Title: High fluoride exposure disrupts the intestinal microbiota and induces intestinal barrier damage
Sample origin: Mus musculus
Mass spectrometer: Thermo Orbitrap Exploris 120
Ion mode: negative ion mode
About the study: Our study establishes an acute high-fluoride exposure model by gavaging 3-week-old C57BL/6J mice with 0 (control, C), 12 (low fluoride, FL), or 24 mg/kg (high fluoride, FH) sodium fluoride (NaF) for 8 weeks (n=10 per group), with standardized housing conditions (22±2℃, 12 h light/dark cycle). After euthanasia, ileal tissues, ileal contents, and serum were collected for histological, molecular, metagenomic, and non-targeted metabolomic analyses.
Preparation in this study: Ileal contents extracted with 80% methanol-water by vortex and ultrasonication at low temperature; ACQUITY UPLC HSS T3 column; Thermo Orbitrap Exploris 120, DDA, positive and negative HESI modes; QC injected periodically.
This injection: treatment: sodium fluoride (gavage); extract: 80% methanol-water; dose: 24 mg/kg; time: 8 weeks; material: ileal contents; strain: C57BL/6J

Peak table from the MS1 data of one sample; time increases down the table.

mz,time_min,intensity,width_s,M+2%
601.410,5.95,6.0e5,6,-
192.928,5.95,5.1e5,28,-
383.290,5.95,4.2e5,2,-
416.280,5.95,1.0e6,2,-
366.264,5.96,3.9e6,2,3
201.802,5.96,2.3e6,29,-
466.189,5.96,9.1e5,2,-
193.815,5.96,1.1e6,24,-
346.237,5.96,8.8e5,2,-
679.314,5.96,5.9e5,3,-
190.928,5.97,8.2e5,22,-
319.227,5.97,6.1e5,3,-
627.483,5.97,4.8e5,3,-
450.268,5.97,1.2e6,2,-
442.295,5.98,2.0e6,3,-
542.220,5.98,6.6e5,3,-
116.931,5.98,4.7e5,1,-
146.938,5.98,4.4e5,19,-
359.243,5.99,5.8e5,2,-
98.939,5.99,2.6e6,1,-
369.275,5.99,1.7e6,2,-
337.110,6.00,1.2e6,2,-
522.135,6.00,7.4e5,6,16
557.151,6.00,1.2e6,4,-
677.298,6.00,8.9e5,2,-
654.513,6.00,5.9e5,29,-
441.300,6.00,5.3e5,2,-
580.493,6.00,4.7e5,18,-
446.327,6.00,4.5e5,2,-
408.311,6.00,4.2e5,5,-
518.142,6.01,2.6e6,6,93
592.492,6.01,7.7e5,3,-
555.343,6.01,4.5e5,2,-
490.295,6.01,1.3e6,2,-
621.363,6.01,9.2e5,2,-
347.258,6.01,6.8e5,2,-
313.238,6.01,1.2e6,3,-
590.491,6.01,7.7e5,6,-
207.836,6.01,7.3e5,8,-
402.267,6.01,5.9e5,2,-
417.284,6.01,5.7e5,3,-
395.152,6.02,3.3e6,3,3
295.227,6.02,2.0e6,4,-
456.068,6.02,8.2e5,3,-
432.278,6.02,6.2e5,2,-
205.839,6.02,7.9e5,8,-
458.065,6.02,7.7e5,3,35
443.157,6.02,6.3e5,3,47
299.095,6.02,5.0e5,2,-
505.301,6.03,1.8e6,2,-
414.126,6.03,5.1e5,3,37
605.223,6.03,4.3e5,3,-
472.042,6.03,6.0e5,2,100
436.065,6.03,5.1e5,2,60
537.327,6.04,1.0e6,3,-
317.212,6.04,5.8e5,2,-
323.258,6.04,4.2e5,2,-
672.450,6.05,6.5e5,18,-
693.293,6.05,5.1e5,2,-
98.939,6.06,2.5e6,1,-
234.819,6.06,2.1e6,31,-
236.817,6.06,8.3e5,28,-
369.173,6.06,1.5e6,4,-
486.285,6.06,7.3e5,33,-
637.395,6.06,6.7e5,3,-
401.090,6.06,5.7e5,3,-
347.170,6.07,3.2e6,2,7
299.258,6.07,1.7e6,3,-
337.142,6.07,6.8e5,2,32
323.171,6.07,6.6e5,2,-
542.220,6.07,3.7e6,2,9
478.270,6.07,1.3e6,2,39
510.283,6.07,9.5e5,3,-
560.231,6.07,8.7e5,2,-
250.144,6.07,8.2e5,2,-
885.598,6.07,6.2e5,1,18
588.225,6.07,4.9e5,2,49
380.280,6.08,1.6e6,2,-
409.306,6.08,1.3e6,3,-
198.808,6.08,5.9e5,25,-
480.205,6.08,4.3e5,2,-
502.164,6.10,5.3e5,11,-
295.736,6.10,4.8e5,9,-
297.733,6.10,6.1e5,9,-
416.280,6.10,4.4e5,2,-
600.520,6.11,9.6e5,18,-
395.291,6.12,1.6e6,3,-
500.168,6.12,6.0e5,11,-
98.939,6.12,2.2e6,2,-
485.282,6.12,2.1e6,36,-
360.253,6.12,7.4e5,2,-
727.410,6.13,8.5e5,3,-
453.300,6.15,2.7e6,2,6
499.306,6.15,2.0e6,2,7
428.283,6.15,4.8e5,3,-
583.457,6.15,2.5e6,3,10
697.488,6.15,7.4e5,2,-
436.179,6.15,6.8e5,2,-
371.222,6.15,4.2e5,2,-
372.230,6.15,4.2e5,2,-
579.390,6.15,4.6e5,3,-
477.281,6.16,2.7e6,29,-
342.264,6.16,7.8e5,2,-
269.212,6.16,4.5e5,3,-
98.939,6.16,2.2e6,3,-
565.229,6.16,9.4e5,35,-
577.205,6.17,7.6e5,28,-
521.493,6.17,9.6e5,41,-
478.283,6.17,5.2e5,17,-
440.254,6.18,4.6e5,20,-
489.252,6.18,7.7e5,13,-
368.280,6.19,3.7e6,2,-
594.509,6.19,1.2e6,3,9
443.246,6.19,8.9e5,12,-
788.586,6.19,5.9e5,2,21
479.337,6.19,5.0e5,2,-
566.232,6.19,4.5e5,37,-
439.251,6.20,1.4e6,21,-
607.384,6.21,2.6e6,3,-
580.234,6.21,1.0e6,4,14
98.939,6.22,2.6e6,3,-
257.212,6.22,4.7e5,3,-
361.259,6.23,7.7e5,2,-
609.397,6.23,4.3e5,3,-
295.227,6.23,9.4e5,2,-
235.820,6.25,5.0e5,31,-
117.928,6.27,3.1e6,6,-
418.295,6.27,2.2e6,2,4
350.269,6.27,2.0e6,2,-
595.384,6.28,1.0e6,3,11
568.361,6.29,3.3e6,5,6
576.202,6.29,2.0e6,29,-
368.280,6.29,1.3e6,2,-
468.205,6.29,5.2e5,2,-
640.291,6.29,4.9e5,6,-
271.227,6.30,8.6e5,3,-
100.929,6.30,4.3e5,8,-
448.285,6.31,2.1e6,2,-
548.210,6.31,5.3e5,2,-
459.311,6.31,4.4e5,3,-
321.219,6.33,5.0e5,2,-
477.342,6.33,4.2e5,3,-
721.325,6.33,7.1e5,3,24
524.210,6.34,3.3e6,2,12
98.939,6.34,2.8e6,7,-
460.261,6.34,1.3e6,2,26
585.127,6.34,5.4e5,2,97
414.300,6.34,5.3e5,2,-
492.272,6.34,5.1e5,2,-
687.519,6.36,2.0e6,4,12
420.116,6.36,4.2e5,2,39
117.928,6.36,3.3e6,4,-
401.142,6.36,2.5e6,2,-
462.058,6.36,4.5e5,1,-
356.186,6.37,1.6e6,2,-
390.300,6.38,1.9e6,2,-
544.236,6.38,1.4e6,2,11
490.226,6.38,5.6e5,2,-
480.287,6.38,4.7e5,2,38
512.298,6.38,4.2e5,2,-
312.254,6.38,4.2e5,2,-
471.311,6.40,5.3e5,3,-
453.194,6.41,7.4e5,3,-
374.269,6.42,1.3e6,2,-
102.938,6.42,5.3e5,9,-
487.326,6.42,4.3e5,2,-
474.194,6.43,4.4e5,3,-
102.932,6.43,3.1e6,8,-
116.921,6.43,2.3e6,18,-
611.407,6.43,2.0e6,6,34
862.661,6.43,1.0e6,25,-
382.295,6.43,9.8e5,2,-
482.221,6.43,4.4e5,2,-
438.058,6.44,1.4e6,2,84
396.115,6.44,1.1e6,2,33
465.268,6.44,9.4e5,12,-
205.839,6.44,4.5e5,3,-
638.364,6.44,4.4e5,2,-
100.929,6.44,7.7e5,4,-
375.147,6.44,4.3e5,2,-
473.290,6.45,1.9e6,2,-
863.664,6.45,5.0e5,29,-
334.251,6.45,4.2e5,2,-
510.198,6.45,9.3e5,2,-
410.272,6.46,1.5e6,2,-
353.173,6.46,8.6e5,2,41
116.932,6.46,4.6e5,4,-
351.202,6.46,2.3e6,2,6
317.197,6.46,7.2e5,2,-
98.939,6.47,3.6e6,3,-
661.467,6.48,1.0e6,10,-
455.316,6.48,4.4e5,2,-
501.321,6.48,4.3e5,2,-
371.152,6.49,2.4e6,3,7
847.665,6.49,7.7e5,3,15
396.092,6.49,4.3e5,3,-
339.214,6.49,1.0e6,3,-
307.204,6.49,4.7e5,3,35
623.415,6.50,2.7e6,3,10
543.462,6.50,4.7e5,2,-
338.269,6.51,1.5e6,3,-
574.226,6.51,1.4e6,2,13
473.326,6.52,8.0e5,3,-
510.277,6.52,4.6e5,2,-
400.285,6.53,3.4e6,2,4
500.210,6.54,8.4e5,3,-
100.929,6.54,7.3e5,5,-
117.928,6.55,3.8e6,8,-
102.932,6.55,2.8e6,11,-
116.921,6.55,2.0e6,5,-
116.932,6.55,5.1e5,2,-
378.300,6.55,2.6e6,2,-
327.126,6.55,1.3e6,3,-
478.226,6.55,8.5e5,2,-
475.163,6.55,5.3e5,3,38
492.067,6.55,4.3e5,3,-
414.277,6.55,4.2e5,2,-
327.232,6.56,2.4e6,2,-
488.074,6.56,1.6e6,2,102
446.131,6.56,1.2e6,2,33
440.316,6.56,1.1e6,2,-
153.868,6.56,1.1e6,16,-
100.929,6.56,6.6e5,4,-
540.241,6.56,5.0e5,2,-
425.163,6.56,4.3e5,2,-
100.938,6.57,6.6e5,1,-
116.921,6.58,1.6e6,3,-
366.300,6.58,5.9e5,2,-
605.405,6.59,5.1e5,4,-
370.295,6.59,5.0e5,2,-
360.266,6.59,6.1e5,3,35
550.226,6.61,1.1e6,2,12
297.243,6.62,6.6e5,4,-
760.557,6.63,9.5e5,8,11
579.389,6.63,9.8e5,3,9
339.232,6.64,3.4e6,2,4
720.406,6.64,5.1e5,7,-
476.313,6.65,4.4e5,2,-
416.316,6.66,9.3e5,2,-
353.141,6.66,1.5e6,3,-
352.285,6.66,5.3e5,3,-
494.288,6.67,2.0e6,3,7
489.296,6.67,1.6e6,3,-
524.231,6.67,1.2e6,3,-
544.236,6.67,8.3e5,3,-
545.199,6.67,8.0e5,3,41
754.598,6.67,5.7e5,3,-
562.202,6.67,5.4e5,3,33
566.217,6.67,4.7e5,2,-
892.611,6.67,1.3e6,3,25
589.139,6.67,1.1e6,3,41
201.859,6.67,6.7e5,49,-
918.648,6.67,5.5e5,3,48
875.590,6.67,4.5e5,2,-
587.142,6.67,1.3e6,3,-
427.215,6.68,8.6e5,6,-
441.311,6.68,4.5e5,3,-
100.930,6.68,6.4e5,1,-
464.074,6.69,1.0e6,2,96
422.131,6.69,8.6e5,2,38
616.205,6.69,6.1e5,3,68
303.232,6.69,7.9e5,3,-
100.929,6.70,7.2e5,6,-
633.436,6.71,5.3e5,5,-
492.241,6.72,2.5e6,3,10
428.292,6.72,1.5e6,2,33
553.157,6.72,5.4e5,2,79
539.345,6.73,1.3e6,6,7
585.342,6.74,6.1e5,3,-
538.348,6.74,3.7e6,7,-
850.497,6.74,9.1e5,5,-
433.262,6.74,5.6e5,5,-
851.500,6.76,4.8e5,5,-
116.921,6.77,2.5e6,10,-
768.538,6.77,8.8e5,6,50
446.102,6.78,1.7e6,2,28
167.836,6.78,4.8e5,3,-
591.266,6.78,4.8e5,10,-
444.105,6.78,1.3e6,2,-
429.173,6.78,8.5e5,2,-
169.834,6.78,6.4e5,3,-
205.839,6.78,5.1e5,3,-
620.480,6.79,2.2e6,2,37
702.439,6.79,2.0e6,3,20
402.162,6.79,1.9e6,2,35
672.450,6.79,1.1e6,3,-
554.336,6.79,9.6e5,4,-
572.481,6.79,5.9e5,1,-
680.455,6.79,5.4e5,2,-
207.836,6.79,5.2e5,4,-
590.492,6.79,1.5e6,2,-
616.205,6.79,1.5e6,5,77
526.226,6.79,1.1e6,7,-
453.230,6.79,6.3e5,4,-
427.215,6.79,5.2e5,4,-
531.315,6.79,4.7e5,6,-
576.202,6.80,2.0e6,5,-
442.070,6.80,1.2e6,4,-
459.331,6.80,1.1e6,3,-
567.253,6.80,7.4e5,2,-
846.554,6.80,5.3e5,6,-
444.067,6.80,5.2e5,4,-
656.525,6.80,4.6e5,4,-
573.452,6.80,1.8e6,4,-
619.420,6.80,1.7e6,7,-
890.689,6.80,1.5e6,7,-
230.053,6.80,1.4e6,4,-
133.923,6.80,1.3e6,8,-
591.462,6.80,1.2e6,4,-
467.328,6.80,1.0e6,2,-
557.456,6.80,8.4e5,3,-
507.310,6.80,5.5e5,3,-
427.161,6.80,5.3e5,3,-
867.508,6.80,5.1e5,7,-
874.698,6.80,4.9e5,7,-
560.435,6.80,4.8e5,3,-
684.613,6.80,4.5e5,5,-
588.465,6.81,2.9e6,3,-
888.676,6.81,2.8e6,7,-
99.926,6.81,2.2e6,8,-
574.452,6.81,2.1e6,3,-
102.938,6.81,1.2e6,6,-
653.510,6.81,1.2e6,5,-
384.220,6.81,1.0e6,3,-
297.152,6.81,9.0e5,3,-
187.941,6.81,8.8e5,3,-
498.291,6.81,8.0e5,4,-
490.356,6.81,7.9e5,3,-
563.503,6.81,6.7e5,1,-
402.231,6.81,6.4e5,3,-
714.624,6.81,6.3e5,4,-
427.378,6.81,5.7e5,2,-
463.288,6.81,5.7e5,2,-
525.325,6.81,5.2e5,4,-
423.326,6.81,4.6e5,3,-
819.515,6.81,4.4e5,4,-
217.853,6.81,3.1e6,3,-
414.300,6.81,2.2e6,2,-
458.294,6.81,1.9e6,2,-
479.319,6.81,1.8e6,3,-
271.227,6.81,1.5e6,3,-
616.460,6.81,1.5e6,3,-
846.665,6.81,1.4e6,6,-
466.165,6.81,1.4e6,3,-
214.859,6.81,1.4e6,3,-
452.277,6.81,1.3e6,3,-
497.293,6.81,1.3e6,6,-
700.608,6.81,1.2e6,3,-
583.513,6.81,1.2e6,6,-
479.083,6.81,1.2e6,2,-
714.506,6.81,1.1e6,4,-
559.472,6.81,1.1e6,2,-
628.551,6.81,1.1e6,2,-
446.328,6.81,1.1e6,2,-
642.395,6.81,1.1e6,3,-
483.276,6.81,9.8e5,3,-
539.144,6.81,9.3e5,3,-
646.426,6.81,9.1e5,3,-
474.361,6.81,9.0e5,3,-
325.238,6.81,8.7e5,2,-
232.931,6.81,7.7e5,3,-
687.555,6.81,7.6e5,3,-
493.296,6.81,7.3e5,4,-
479.338,6.81,7.2e5,3,-
381.336,6.81,6.3e5,2,-
311.201,6.81,6.2e5,3,-
337.205,6.81,6.0e5,3,-
259.100,6.81,5.5e5,2,-
425.362,6.81,5.1e5,3,-
957.653,6.81,5.0e5,3,-
481.258,6.81,4.9e5,3,-
513.288,6.81,4.9e5,3,-
738.507,6.81,4.8e5,4,-
181.071,6.81,4.4e5,5,-
443.074,6.81,4.4e5,4,-
653.358,6.81,4.3e5,2,-
94.790,6.81,4.2e5,3,-
118.927,6.81,3.9e6,5,-
608.525,6.81,3.3e6,4,-
555.272,6.81,3.2e6,3,-
194.905,6.81,2.5e6,3,-
602.445,6.81,2.5e6,3,-
399.347,6.81,2.3e6,3,-
398.131,6.81,2.1e6,3,33
728.639,6.81,1.9e6,3,-
865.500,6.81,1.8e6,4,-
392.316,6.81,1.6e6,3,-
726.624,6.81,1.6e6,4,-
616.494,6.81,1.4e6,3,-
602.481,6.81,1.1e6,3,-
609.276,6.81,1.0e6,4,-
584.522,6.81,9.2e5,4,-
218.852,6.81,8.9e5,3,-
283.264,6.81,8.0e5,2,-
512.268,6.81,7.5e5,4,-
521.493,6.81,7.5e5,3,-
817.500,6.81,7.3e5,3,-
491.322,6.81,7.2e5,2,-
453.283,6.81,7.1e5,3,-
439.378,6.81,7.0e5,3,-
